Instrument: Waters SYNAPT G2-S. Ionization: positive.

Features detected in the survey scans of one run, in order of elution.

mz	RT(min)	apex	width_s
257.2331	8.35	8.5e2	37
203.2229	8.35	6.8e2	37
814.6260	8.35	6.7e2	41
360.9572	8.35	5.9e2	37
236.1652	8.35	5.8e2	66
733.5371	8.35	4.1e2	25
178.8735	8.41	1.1e3	126
216.1708	8.41	7.7e2	50
243.2174	8.41	7.3e2	40
318.2016	8.41	7.2e2	49
119.0892	8.41	7.0e2	193
303.2391	8.41	7.0e2	112
309.1646	8.41	5.3e2	45
199.1298	8.41	4.1e2	25
412.2496	8.49	9.4e2	49
312.2278	8.49	8.8e2	50
286.3096	8.49	7.9e2	124
429.2534	8.49	7.4e2	17
227.2008	8.49	5.7e2	41
231.0841	8.49	5.0e2	20
533.3433	8.49	4.8e2	64
195.1127	8.55	7.9e2	91
272.1971	8.55	7.7e2	91
209.1289	8.55	7.7e2	54
253.1911	8.55	7.6e2	54
206.1387	8.55	5.7e2	66
802.6386	8.55	5.2e2	94
551.2977	8.63	1.1e3	37
731.1320	8.63	1.1e3	49
787.6123	8.63	1.0e3	110
813.6291	8.63	9.3e2	100
276.1440	8.63	8.1e2	82
369.3830	8.63	6.9e2	226
846.6810	8.63	6.9e2	17
824.5492	8.63	6.6e2	34
221.0839	8.63	6.5e2	110
287.1654	8.63	6.5e2	46
296.1708	8.63	5.7e2	52
427.3881	8.63	5.6e2	111
174.1229	8.63	5.2e2	29
324.2036	8.63	4.7e2	41
290.1762	8.63	4.2e2	32
827.6472	8.69	1.1e3	66
195.1223	8.69	1.0e3	149
327.2038	8.69	9.9e2	54
294.2054	8.69	9.7e2	119
844.6753	8.69	9.7e2	34
804.6539	8.69	8.6e2	61
357.2110	8.69	8.3e2	91
237.1960	8.69	8.2e2	199
317.2181	8.69	8.0e2	144
745.5445	8.69	7.6e2	156
283.1744	8.69	7.3e2	103
456.2576	8.69	7.2e2	34
327.1941	8.69	6.9e2	34
837.6054	8.69	6.5e2	50
759.5681	8.69	5.9e2	17
839.6336	8.69	5.9e2	77
266.9986	8.69	5.8e2	98
209.1649	8.69	5.7e2	46
428.2503	8.69	3.9e2	25
379.1936	8.69	3.8e2	64
282.0513	8.75	8.7e2	83
775.6180	8.75	8.6e2	53
666.3258	8.75	8.6e2	83
839.6490	8.75	8.4e2	70
365.2763	8.75	7.8e2	156
239.1480	8.75	6.2e2	37
152.1274	8.75	6.2e2	37
261.1943	8.75	5.8e2	115
516.3166	8.75	5.2e2	34
192.1384	8.75	5.2e2	46
320.2172	8.75	5.1e2	29
328.2084	8.75	4.9e2	36
504.1067	8.75	4.4e2	115
185.1647	8.75	4.2e2	54
750.5217	8.83	7.3e2	127
266.1587	8.83	6.9e2	135
351.0998	8.83	6.4e2	61
210.1128	8.83	6.3e2	37
773.6019	8.83	5.5e2	25
608.3847	8.83	5.4e2	61
251.1489	8.83	5.2e2	29
228.1013	8.83	4.7e2	69
717.5113	8.83	4.4e2	46
580.3076	8.83	4.1e2	29
801.6259	8.89	8.6e2	66
556.4393	8.89	8.2e2	194
212.1635	8.89	7.5e2	41
371.1009	8.89	6.5e2	32
432.2802	8.89	5.9e2	156
166.0864	8.89	5.0e2	53
176.1074	8.89	4.6e2	37
456.2628	8.89	4.6e2	41
166.1593	8.89	4.5e2	91
407.3372	8.89	4.4e2	37
757.9001	8.89	4.0e2	32
787.5938	8.97	1.2e3	66
206.1177	8.97	1.1e3	124
503.1058	8.97	1.0e3	202
